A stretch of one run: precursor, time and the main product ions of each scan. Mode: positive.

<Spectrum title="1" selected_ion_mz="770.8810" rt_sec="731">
<mz>227.003 567.021 499.017 159.000 431.016 500.029 432.007 363.006 635.020 317.038 703.027 750.827 225.150 364.012 369.739 570.048 295.006 488.208</mz>
<intensity>1000 381 307 259 220 119 114 113 111 97 97 94 90 90 84 84 78 75</intensity>
</Spectrum>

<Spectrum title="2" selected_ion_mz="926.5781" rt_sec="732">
<mz>565.375 593.414 521.369 653.444 607.396 566.415 923.742 503.358 608.401 885.768 924.743 654.457 227.004 872.769 594.413 843.737 593.475 799.727</mz>
<intensity>1000 803 453 438 387 335 324 300 219 197 190 186 177 175 171 169 151 144</intensity>
</Spectrum>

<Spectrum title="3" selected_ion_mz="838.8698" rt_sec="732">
<mz>227.003 567.019 703.026 431.010 635.023 363.007 499.009 771.024 158.998 835.785 568.026 295.004 517.386 704.029 836.802 636.031 541.019 585.560</mz>
<intensity>1000 855 637 551 416 360 350 240 234 129 110 104 96 93 90 73 70 70</intensity>
</Spectrum>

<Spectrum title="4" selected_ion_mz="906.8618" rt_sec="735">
<mz>631.252 632.257 904.567 633.253 903.563 537.220 902.559 362.923 625.259 555.238 494.567 226.949 430.917 591.258 613.244 581.219 614.254 587.273</mz>
<intensity>1000 318 84 79 73 67 58 57 53 53 48 47 47 47 47 45 45 43</intensity>
</Spectrum>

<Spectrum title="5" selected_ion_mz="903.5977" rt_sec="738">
<mz>631.404 581.355 227.008 537.354 901.773 587.407 613.386 555.371 606.425 605.414 363.018 635.015 625.402 599.374 883.755 771.042 565.371 624.418</mz>
<intensity>1000 372 346 258 252 158 147 140 132 123 118 114 113 111 102 101 95 94</intensity>
</Spectrum>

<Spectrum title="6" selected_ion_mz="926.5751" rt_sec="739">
<mz>565.380 653.453 593.418 227.005 923.750 503.370 654.450 594.424 607.404 566.432 872.844 608.403 613.395 647.419 872.784 521.371 566.376 537.362</mz>
<intensity>1000 835 698 323 286 252 246 208 194 181 169 151 143 143 143 135 129 127</intensity>
</Spectrum>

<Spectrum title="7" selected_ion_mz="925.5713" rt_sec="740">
<mz>593.556 565.514 653.611 645.589 607.551 923.982 799.934 227.067 566.505 491.457 843.942 503.489 922.466 606.540 607.567 508.889 595.507 431.124</mz>
<intensity>1000 981 888 414 378 346 330 317 298 256 205 202 202 196 189 183 179 176</intensity>
</Spectrum>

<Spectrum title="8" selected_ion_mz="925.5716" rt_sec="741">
<mz>653.456 593.421 565.375 227.002 648.388 508.703 503.373 922.236 871.793 843.739 606.397 799.735 872.766 923.752 564.355 528.372 607.395 521.396</mz>
<intensity>1000 671 595 303 274 266 258 237 224 221 216 205 205 200 171 166 163 158</intensity>
</Spectrum>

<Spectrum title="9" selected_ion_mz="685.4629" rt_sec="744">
<mz>685.599 685.750</mz>
<intensity>1000 10</intensity>
</Spectrum>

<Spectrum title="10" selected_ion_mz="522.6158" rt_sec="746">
<mz>520.420 520.692 489.412 519.444 229.021 343.310 380.466 507.478 133.128 388.956 405.490 123.073 431.025 464.465 483.441 429.440</mz>
<intensity>1000 800 783 717 700 684 684 684 667 617 617 600 600 600 600 583</intensity>
</Spectrum>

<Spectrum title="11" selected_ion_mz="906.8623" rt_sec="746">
<mz>631.402 632.407 633.410 555.370 581.353 839.047 613.390 630.394 903.782 771.030 556.389 537.357 661.470 227.005 904.782 431.011 587.394 625.409</mz>
<intensity>1000 466 83 67 67 65 59 58 53 53 50 49 45 42 39 39 38 36</intensity>
</Spectrum>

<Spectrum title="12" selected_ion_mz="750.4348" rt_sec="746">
<mz>709.548 711.548 710.551 685.592 712.560 227.004 686.603 710.610 693.517 748.009 712.618 713.556 677.625 694.515 708.649 653.829 696.534 697.764</mz>
<intensity>1000 615 552 430 297 170 161 126 124 119 107 98 94 94 94 93 93 93</intensity>
</Spectrum>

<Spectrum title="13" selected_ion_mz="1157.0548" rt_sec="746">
<mz>494.681 495.683 227.004 363.003 496.686 431.003 703.033 499.006 685.590 128.985 337.002 894.663 1140.031 608.379 178.143 425.263 527.469 843.871</mz>
<intensity>1000 487 405 147 128 119 119 115 113 93 93 93 89 87 86 86 82 78</intensity>
</Spectrum>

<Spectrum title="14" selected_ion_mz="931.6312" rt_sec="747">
<mz>593.270 565.242 653.297 594.279 566.246 607.257 654.294 595.280 503.242 521.255 871.571 799.567 843.541 567.251 226.951 655.298 685.455 609.264</mz>
<intensity>1000 948 948 437 406 375 339 313 298 220 211 203 194 185 171 166 145 140</intensity>
</Spectrum>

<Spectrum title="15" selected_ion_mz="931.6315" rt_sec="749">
<mz>593.276 653.300 654.307 565.246 594.279 607.253 566.255 226.952 503.242 799.553 520.244 595.284 521.257 504.246 871.569 655.296 685.435 906.620</mz>
<intensity>1000 980 561 378 364 322 318 303 285 225 214 198 183 180 171 169 156 154</intensity>
</Spectrum>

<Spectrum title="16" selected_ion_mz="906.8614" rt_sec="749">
<mz>631.253 632.254 581.215 226.950 555.237 587.261 537.228 633.258 613.235 582.217 903.556 599.227 556.239 573.246 904.547 538.222 158.965 702.863</mz>
<intensity>1000 455 306 224 205 194 182 124 122 115 102 100 85 78 77 70 59 56</intensity>
</Spectrum>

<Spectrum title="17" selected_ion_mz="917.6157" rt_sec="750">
<mz>551.261 639.283 552.271 226.952 607.255 580.266 640.287 915.598 579.263 900.574 565.245 581.264 641.287 503.244 494.562 362.926 885.566 622.275</mz>
<intensity>1000 807 791 581 569 472 439 423 400 277 275 269 209 197 191 189 181 177</intensity>
</Spectrum>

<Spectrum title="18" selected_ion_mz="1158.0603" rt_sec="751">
<mz>494.566 495.570 226.950 496.569 362.924 430.922 871.508 498.911 953.569 373.821 420.905 354.883 909.597 497.575 1126.750 273.140 1124.847 566.889</mz>
<intensity>1000 452 188 93 86 86 84 80 68 64 62 59 59 57 57 55 55 52</intensity>
</Spectrum>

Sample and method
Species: Cyanobacteria
Acquired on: maXis
Preparation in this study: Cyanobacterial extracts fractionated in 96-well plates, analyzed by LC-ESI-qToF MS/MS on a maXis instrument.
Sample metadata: method: LC-ESI-qToF MS/MS, maXis
Project: Cyanobacteria
